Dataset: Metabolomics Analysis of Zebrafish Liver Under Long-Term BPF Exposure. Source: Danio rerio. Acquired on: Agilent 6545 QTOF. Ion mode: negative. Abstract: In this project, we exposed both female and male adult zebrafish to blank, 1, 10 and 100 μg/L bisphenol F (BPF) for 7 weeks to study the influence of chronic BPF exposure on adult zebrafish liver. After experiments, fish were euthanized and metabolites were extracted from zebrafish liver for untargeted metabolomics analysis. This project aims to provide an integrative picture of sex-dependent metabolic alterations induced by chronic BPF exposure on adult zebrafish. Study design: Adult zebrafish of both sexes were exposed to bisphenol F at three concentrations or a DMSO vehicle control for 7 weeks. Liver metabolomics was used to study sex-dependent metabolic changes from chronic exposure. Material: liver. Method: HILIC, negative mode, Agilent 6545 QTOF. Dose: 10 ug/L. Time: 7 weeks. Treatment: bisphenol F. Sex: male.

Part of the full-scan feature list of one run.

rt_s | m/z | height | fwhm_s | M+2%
225 | 97.0 | 4.3e2 | 23 | -
225 | 81.0 | 2.7e2 | 13 | -
228 | 91.0 | 5.2e3 | 19 | -
228 | 336.9 | 8.9e2 | 75 | -
230 | 411.1 | 2.7e2 | 25 | -
231 | 136.0 | 3.4e2 | 31 | -
233 | 485.1 | 3.2e2 | 17 | -
235 | 157.1 | 3.9e2 | 14 | -
243 | 273.1 | 5.7e2 | 34 | -
243 | 178.1 | 3.5e2 | 5 | -
244 | 143.1 | 3.8e2 | 11 | -
247 | 130.1 | 4.2e2 | 8 | -
247 | 157.1 | 3.2e2 | 8 | -
248 | 267.1 | 3.9e2 | 6 | -
249 | 256.1 | 5.4e2 | 45 | -
250 | 160.1 | 3.7e2 | 6 | -
252 | 169.1 | 1.0e3 | 73 | -
254 | 293.2 | 6.0e2 | 45 | -
254 | 113.0 | 2.9e2 | 11 | -
256 | 97.0 | 3.5e2 | 20 | -
256 | 411.1 | 2.9e2 | 9 | -
257 | 173.0 | 2.9e2 | 22 | -
259 | 485.1 | 2.6e2 | 12 | -
260 | 143.1 | 3.6e2 | 13 | -
264 | 311.2 | 5.4e2 | 19 | -
264 | 141.0 | 3.9e2 | 27 | -
267 | 343.1 | 3.6e3 | 7 | -
267 | 517.0 | 7.8e2 | 7 | -
268 | 91.0 | 2.2e3 | 23 | -
268 | 136.0 | 3.5e2 | 11 | -
269 | 85.0 | 3.0e2 | 11 | -
270 | 128.0 | 8.3e3 | 7 | -
270 | 302.0 | 2.2e3 | 7 | -
270 | 299.0 | 3.5e2 | 11 | -
271 | 125.0 | 3.4e3 | 23 | -
271 | 151.0 | 1.0e3 | 11 | -
272 | 138.0 | 1.4e3 | 6 | -
272 | 146.0 | 1.3e3 | 7 | -
272 | 144.0 | 8.2e2 | 5 | -
272 | 89.0 | 2.5e2 | 12 | -
273 | 105.9 | 3.4e2 | 20 | -
274 | 162.1 | 8.6e2 | 7 | -
274 | 179.1 | 5.5e2 | 6 | -
274 | 150.0 | 4.8e2 | 9 | -
276 | 560.9 | 3.8e2 | 175 | -
276 | 229.1 | 3.5e2 | 16 | -
277 | 91.0 | 4.0e3 | 85 | -
279 | 80.9 | 1.5e3 | 7 | -
279 | 78.9 | 1.4e3 | 7 | -
279 | 171.0 | 1.3e3 | 16 | -
279 | 137.0 | 1.1e3 | 8 | -
279 | 254.9 | 8.4e2 | 7 | -
279 | 252.9 | 7.3e2 | 7 | -
279 | 75.0 | 2.8e2 | 17 | -
280 | 143.1 | 3.5e2 | 16 | -
280 | 195.9 | 2.9e2 | 11 | -
281 | 101.1 | 3.1e2 | 12 | -
282 | 202.1 | 8.0e2 | 10 | -
283 | 174.0 | 5.1e2 | 18 | -
284 | 154.9 | 1.1e3 | 17 | -
285 | 311.2 | 4.9e2 | 16 | -
286 | 173.0 | 5.5e3 | 18 | -
286 | 175.0 | 4.8e2 | 29 | -
286 | 140.1 | 4.0e2 | 83 | -
287 | 87.0 | 4.0e2 | 40 | -
289 | 171.1 | 2.0e3 | 8 | -
289 | 115.1 | 5.4e2 | 40 | -
290 | 125.9 | 5.2e2 | 12 | -
292 | 286.9 | 1.2e3 | 12 | -
292 | 123.9 | 6.2e2 | 17 | -
292 | 346.9 | 5.1e2 | 10 | -
292 | 246.1 | 4.6e2 | 8 | -
292 | 348.9 | 4.5e2 | 8 | -
292 | 131.0 | 3.2e2 | 8 | -
293 | 208.9 | 7.2e3 | 11 | -
293 | 210.9 | 3.0e3 | 11 | -
293 | 97.0 | 2.3e3 | 9 | -
293 | 99.0 | 7.3e2 | 8 | -
294 | 288.9 | 5.5e2 | 11 | -
294 | 132.0 | 3.6e2 | 8 | -
296 | 92.0 | 2.6e2 | 10 | -
299 | 81.0 | 3.2e2 | 22 | -
301 | 135.0 | 7.8e2 | 10 | -
302 | 343.1 | 3.3e2 | 16 | -
304 | 157.0 | 7.3e2 | 12 | -
304 | 184.1 | 5.0e2 | 150 | -
304 | 311.2 | 4.8e2 | 62 | -
305 | 293.1 | 5.1e2 | 98 | -
305 | 165.0 | 3.5e2 | 14 | -
305 | 229.1 | 3.2e2 | 30 | -
308 | 310.1 | 5.0e2 | 6 | -
308 | 325.2 | 3.2e2 | 28 | -
310 | 179.1 | 6.5e2 | 7 | -
310 | 115.1 | 4.5e2 | 18 | -
310 | 157.1 | 3.8e2 | 41 | -
319 | 269.1 | 2.9e3 | 8 | -
321 | 252.1 | 5.1e2 | 7 | -
322 | 135.0 | 3.1e3 | 8 | -
326 | 195.9 | 3.4e2 | 41 | -
327 | 167.0 | 1.7e3 | 7 | -
327 | 115.1 | 5.7e2 | 9 | -
327 | 81.0 | 3.0e2 | 12 | -
328 | 95.0 | 1.4e4 | 171 | -
328 | 143.0 | 6.6e2 | 10 | -
329 | 310.9 | 6.6e2 | 21 | -
332 | 77.0 | 8.9e2 | 145 | -
332 | 377.0 | 6.8e2 | 8 | -
332 | 99.0 | 4.1e2 | 7 | -
332 | 171.0 | 3.4e2 | 6 | -
333 | 203.1 | 2.6e4 | 9 | 2
334 | 403.0 | 7.7e2 | 8 | -
334 | 87.0 | 4.0e2 | 37 | -
337 | 165.0 | 6.1e2 | 13 | -
339 | 101.0 | 3.8e2 | 74 | -
339 | 173.0 | 2.4e2 | 7 | -
340 | 104.0 | 2.3e3 | 257 | -
341 | 161.0 | 8.1e2 | 27 | -
341 | 215.1 | 4.7e2 | 31 | -
341 | 143.1 | 4.1e2 | 64 | -
342 | 245.0 | 9.7e2 | 8 | -
347 | 195.1 | 1.3e3 | 9 | -
348 | 157.1 | 3.8e2 | 80 | -
350 | 174.0 | 9.2e2 | 64 | -
350 | 293.0 | 4.8e2 | 75 | -
353 | 336.9 | 3.2e2 | 9 | -
354 | 173.0 | 3.1e2 | 19 | -
355 | 232.9 | 1.5e3 | 65 | -
355 | 71.0 | 3.7e2 | 24 | -
355 | 210.9 | 2.8e2 | 10 | -
356 | 89.0 | 1.7e3 | 24 | -
356 | 179.1 | 1.6e3 | 24 | -
356 | 215.0 | 6.6e2 | 9 | -
356 | 113.0 | 5.0e2 | 22 | -
356 | 187.1 | 2.6e2 | 10 | -
357 | 173.0 | 9.2e3 | 64 | -
357 | 154.9 | 1.7e3 | 64 | -
357 | 165.0 | 7.1e2 | 16 | -
357 | 135.0 | 2.8e2 | 14 | -
359 | 118.1 | 1.2e3 | 8 | -
359 | 383.1 | 5.3e2 | 7 | -
360 | 304.1 | 1.0e3 | 6 | -
361 | 124.0 | 1.7e4 | 3 | -
363 | 88.0 | 3.5e3 | 9 | -
363 | 130.1 | 2.4e3 | 8 | -
363 | 157.1 | 3.3e2 | 34 | -
365 | 81.0 | 2.6e2 | 9 | -
366 | 124.0 | 3.7e4 | 7 | 4
366 | 249.0 | 1.7e3 | 7 | -
367 | 80.0 | 1.2e3 | 13 | -
367 | 157.1 | 3.7e2 | 20 | -
368 | 298.0 | 5.0e3 | 14 | 13
369 | 271.0 | 8.0e2 | 12 | -
369 | 87.0 | 4.0e2 | 20 | -
370 | 376.0 | 8.2e2 | 16 | -
371 | 165.0 | 5.0e2 | 62 | -
372 | 195.1 | 9.6e2 | 13 | -
375 | 169.1 | 2.8e2 | 14 | -
378 | 310.9 | 4.9e2 | 26 | -
378 | 560.9 | 4.0e2 | 191 | -
379 | 175.0 | 8.7e2 | 45 | -
380 | 808.1 | 4.9e2 | 6 | -
381 | 154.9 | 1.6e3 | 71 | -
381 | 208.9 | 3.9e2 | 28 | -
382 | 232.9 | 1.5e3 | 35 | -
383 | 121.0 | 3.3e2 | 6 | -
384 | 173.0 | 8.5e3 | 38 | -
385 | 255.2 | 7.4e2 | 533 | -
385 | 283.3 | 5.2e2 | 297 | -
385 | 85.0 | 2.8e2 | 5 | -
386 | 154.1 | 1.1e3 | 26 | -
387 | 145.1 | 8.3e2 | 10 | -
387 | 157.1 | 3.1e2 | 5 | -
394 | 131.0 | 9.3e2 | 8 | -
395 | 87.0 | 4.1e2 | 22 | -
396 | 191.0 | 4.1e2 | 18 | -
397 | 115.1 | 5.3e2 | 110 | -
400 | 346.1 | 2.0e3 | 8 | -
400 | 278.0 | 4.2e2 | 4 | -
401 | 104.0 | 1.5e3 | 9 | -
401 | 111.0 | 3.6e2 | 5 | -
402 | 157.1 | 3.2e2 | 9 | -
404 | 306.1 | 2.2e3 | 9 | -
406 | 91.0 | 1.9e3 | 14 | -
406 | 143.1 | 3.9e2 | 75 | -
406 | 128.0 | 3.3e2 | 6 | -
407 | 146.0 | 9.0e3 | 7 | -
407 | 320.0 | 6.8e2 | 7 | -
407 | 272.9 | 3.4e2 | 47 | -
408 | 102.1 | 4.9e2 | 8 | -
410 | 662.1 | 1.3e3 | 9 | -
410 | 540.1 | 4.7e2 | 5 | -
411 | 157.1 | 2.9e2 | 9 | -
415 | 174.0 | 5.1e2 | 7 | -
419 | 91.0 | 1.9e3 | 14 | -
419 | 132.0 | 1.2e3 | 11 | -
420 | 272.9 | 2.2e2 | 5 | -
421 | 157.1 | 3.0e2 | 10 | -
422 | 103.0 | 6.6e2 | 17 | -
425 | 179.1 | 4.4e2 | 7 | -
427 | 117.0 | 7.5e2 | 8 | -
427 | 134.0 | 1.2e3 | 11 | -
430 | 193.0 | 3.8e2 | 13 | -
433 | 121.0 | 3.3e2 | 25 | -
435 | 145.0 | 1.2e3 | 11 | -
435 | 147.0 | 1.0e3 | 115 | -
435 | 87.0 | 2.9e2 | 9 | -
437 | 101.0 | 2.9e2 | 12 | -
438 | 487.1 | 8.8e2 | 8 | -
438 | 157.1 | 3.1e2 | 28 | -
440 | 91.0 | 1.8e3 | 17 | -
440 | 606.1 | 4.7e2 | 7 | -
440 | 81.0 | 2.8e2 | 5 | -
442 | 210.0 | 2.2e3 | 7 | -
443 | 79.0 | 9.4e2 | 8 | -
443 | 347.0 | 5.1e2 | 5 | -
445 | 272.9 | 3.1e2 | 27 | -
447 | 426.0 | 5.4e2 | 11 | -
447 | 174.0 | 5.0e2 | 10 | -
454 | 121.0 | 3.0e2 | 27 | -
456 | 97.0 | 1.7e3 | 25 | -
456 | 115.0 | 1.1e3 | 11 | -
456 | 237.0 | 3.5e2 | 8 | -
456 | 81.0 | 3.2e2 | 7 | -
457 | 133.0 | 1.8e4 | 13 | -
457 | 153.0 | 1.4e3 | 9 | -
462 | 91.0 | 1.8e3 | 16 | -
462 | 157.1 | 3.8e2 | 24 | -
464 | 87.0 | 3.3e2 | 9 | -
472 | 565.0 | 5.3e2 | 7 | -
474 | 115.1 | 4.1e2 | 27 | -
475 | 195.9 | 4.0e2 | 20 | -
476 | 143.1 | 3.3e2 | 23 | -
478 | 174.0 | 4.3e2 | 23 | -
481 | 149.0 | 4.6e2 | 13 | -
483 | 91.0 | 1.9e3 | 24 | -
484 | 171.0 | 3.0e2 | 16 | -
486 | 194.9 | 2.4e3 | 36 | -
486 | 163.0 | 1.9e3 | 13 | -
486 | 116.9 | 1.4e3 | 227 | -
488 | 139.0 | 6.4e2 | 8 | -
489 | 270.9 | 2.7e3 | 15 | 14
489 | 506.0 | 6.5e2 | 23 | -
489 | 87.0 | 3.1e2 | 18 | -
490 | 143.9 | 3.8e2 | 22 | -
491 | 174.9 | 2.8e3 | 13 | -
492 | 252.9 | 1.6e3 | 13 | -
493 | 196.9 | 1.4e3 | 5 | -
494 | 99.0 | 1.4e3 | 14 | -
495 | 97.0 | 4.5e4 | 13 | -
495 | 194.9 | 1.9e4 | 7 | -
496 | 216.9 | 4.3e2 | 13 | -
497 | 264.9 | 1.3e3 | 6 | -
497 | 80.0 | 9.9e2 | 13 | -
497 | 176.9 | 2.7e2 | 5 | -
498 | 272.9 | 3.0e2 | 8 | -
499 | 167.0 | 1.9e3 | 7 | -
499 | 91.0 | 1.6e3 | 7 | -
499 | 79.0 | 7.8e2 | 7 | -
500 | 89.0 | 3.1e3 | 10 | -
500 | 245.0 | 5.5e2 | 4 | -
501 | 84.0 | 4.9e3 | 520 | -
501 | 143.1 | 3.4e2 | 13 | -
502 | 293.2 | 3.7e2 | 15 | -
504 | 173.0 | 2.8e3 | 15 | 14
504 | 115.1 | 4.2e2 | 155 | -
504 | 232.9 | 3.9e2 | 9 | -
505 | 154.9 | 5.4e2 | 18 | -
505 | 166.1 | 3.6e2 | 24 | -
507 | 119.0 | 1.6e3 | 40 | -
508 | 91.0 | 1.8e3 | 9 | -
508 | 189.0 | 9.2e2 | 9 | -
509 | 560.9 | 2.5e2 | 7 | -
516 | 157.1 | 3.3e2 | 15 | -
516 | 85.0 | 2.6e2 | 8 | -
517 | 91.0 | 1.7e3 | 7 | -
517 | 87.0 | 2.7e2 | 8 | -
521 | 294.9 | 3.0e2 | 9 | -
522 | 143.1 | 3.3e2 | 12 | -
525 | 228.9 | 2.7e2 | 10 | -
535 | 117.0 | 3.1e3 | 8 | -
535 | 73.0 | 1.1e3 | 11 | -
536 | 138.9 | 4.9e2 | 13 | -
536 | 182.9 | 4.4e2 | 12 | -
536 | 204.9 | 3.0e2 | 7 | -
537 | 161.0 | 1.2e3 | 11 | -
541 | 145.0 | 1.7e3 | 37 | -
541 | 188.9 | 4.3e2 | 41 | -
542 | 101.0 | 7.4e3 | 31 | -
542 | 167.0 | 8.2e2 | 16 | -
543 | 123.0 | 1.4e3 | 16 | -
545 | 143.1 | 3.2e2 | 24 | -
551 | 294.9 | 3.0e2 | 18 | -
551 | 228.9 | 2.5e2 | 13 | -
560 | 91.0 | 1.6e3 | 20 | -
566 | 143.1 | 3.0e2 | 21 | -
573 | 166.1 | 2.8e2 | 13 | -
573 | 174.0 | 2.7e2 | 11 | -
574 | 97.0 | 4.1e2 | 21 | -
580 | 232.9 | 3.6e2 | 27 | -
587 | 188.9 | 2.6e2 | 5 | -
599 | 87.0 | 2.8e2 | 7 | -
600 | 97.0 | 3.3e2 | 16 | -
609 | 154.9 | 4.4e2 | 111 | -
609 | 238.9 | 3.2e2 | 6 | -
611 | 173.0 | 2.2e3 | 114 | -
612 | 107.9 | 2.7e2 | 17 | -
613 | 232.9 | 3.1e2 | 14 | -
618 | 143.1 | 3.0e2 | 18 | -
619 | 145.0 | 3.3e2 | 7 | -
634 | 560.9 | 3.8e2 | 136 | -
636 | 143.1 | 3.3e2 | 17 | -
639 | 97.0 | 4.0e2 | 26 | -
640 | 115.1 | 4.0e2 | 23 | -
658 | 143.1 | 2.7e2 | 6 | -
658 | 123.9 | 2.3e2 | 9 | -
666 | 97.0 | 3.8e2 | 20 | -
667 | 157.1 | 2.6e2 | 10 | -
683 | 123.9 | 2.9e2 | 6 | -
685 | 283.3 | 3.8e2 | 184 | -
693 | 97.0 | 2.6e2 | 9 | -
694 | 107.9 | 3.1e2 | 17 | -
705 | 89.0 | 2.7e2 | 10 | -
705 | 85.0 | 2.4e2 | 9 | -
710 | 143.1 | 2.7e2 | 15 | -
717 | 107.9 | 3.0e2 | 9 | -
719 | 293.2 | 3.7e2 | 163 | -
722 | 123.9 | 2.9e2 | 17 | -
738 | 293.2 | 3.0e2 | 15 | -
748 | 560.9 | 3.0e2 | 19 | -
751 | 89.0 | 3.3e2 | 19 | -
753 | 143.1 | 2.8e2 | 30 | -
757 | 250.0 | 3.1e2 | 18 | -
767 | 97.0 | 2.6e2 | 9 | -
770 | 115.1 | 2.6e2 | 11 | -
772 | 89.0 | 2.4e2 | 14 | -
777 | 107.9 | 3.0e2 | 28 | -
779 | 293.2 | 2.8e2 | 6 | -
785 | 115.1 | 3.1e2 | 17 | -
785 | 123.9 | 3.1e2 | 17 | -
795 | 293.2 | 3.2e2 | 12 | -
799 | 96.0 | 3.2e2 | 68 | -
809 | 115.1 | 2.6e2 | 11 | -
818 | 89.0 | 3.0e2 | 20 | -
821 | 234.9 | 3.4e2 | 48 | -
825 | 191.0 | 1.2e3 | 194 | -
835 | 97.0 | 1.2e3 | 104 | -
837 | 156.9 | 8.9e2 | 203 | -
839 | 175.0 | 5.3e3 | 250 | -
853 | 77.0 | 3.0e2 | 13 | -
874 | 77.0 | 3.1e2 | 10 | -
876 | 234.9 | 2.4e2 | 13 | -
896 | 283.3 | 3.6e2 | 85 | -
896 | 77.0 | 2.9e2 | 22 | -
899 | 96.0 | 3.5e2 | 21 | -
904 | 115.1 | 3.3e2 | 14 | -
910 | 123.9 | 3.5e2 | 16 | -
911 | 125.9 | 2.5e2 | 7 | -
917 | 96.0 | 2.9e2 | 12 | -
922 | 107.9 | 2.8e2 | 9 | -
929 | 123.9 | 3.5e2 | 22 | -
933 | 96.0 | 2.4e2 | 11 | -
940 | 293.2 | 2.8e2 | 16 | -
947 | 123.9 | 3.4e2 | 10 | -
956 | 293.2 | 4.5e2 | 12 | -
959 | 96.0 | 3.7e2 | 15 | -
959 | 107.9 | 3.0e2 | 5 | -
961 | 560.9 | 2.1e3 | 5 | -
961 | 83.0 | 8.5e2 | 13 | -
962 | 249.0 | 5.9e4 | 5 | -
962 | 337.9 | 4.1e3 | 5 | -
965 | 119.0 | 4.1e4 | 6 | -
965 | 966.0 | 6.6e3 | 9 | -
970 | 246.0 | 3.3e2 | 8 | -
972 | 325.0 | 3.3e2 | 41 | -
973 | 415.0 | 2.7e2 | 12 | -
974 | 491.0 | 3.5e2 | 16 | -
980 | 119.0 | 1.6e4 | 9 | -
984 | 183.0 | 3.2e2 | 25 | -
985 | 85.0 | 3.0e2 | 25 | -
986 | 281.0 | 3.6e2 | 62 | -
993 | 119.0 | 1.5e4 | 4 | -
994 | 957.0 | 2.8e2 | 17 | -
1016 | 196.0 | 3.5e2 | 61 | -
1022 | 491.0 | 3.9e2 | 65 | -
1023 | 95.0 | 3.0e2 | 15 | -
1023 | 183.0 | 2.5e2 | 8 | -
1039 | 246.0 | 3.7e2 | 24 | -
1039 | 85.0 | 3.1e2 | 39 | -
1041 | 119.0 | 1.3e4 | 7 | -
1046 | 957.0 | 2.7e2 | 24 | -
1051 | 196.0 | 3.4e2 | 46 | -
1052 | 119.0 | 1.3e4 | 6 | -
1065 | 325.0 | 2.6e2 | 10 | -
1066 | 119.0 | 1.3e4 | 7 | -
1068 | 246.0 | 3.5e2 | 8 | -
1070 | 163.0 | 6.3e2 | 196 | -
1071 | 119.0 | 1.3e4 | 14 | -
1072 | 129.0 | 2.2e2 | 5 | -
1079 | 95.0 | 3.3e2 | 20 | -
1081 | 491.0 | 3.0e2 | 17 | -
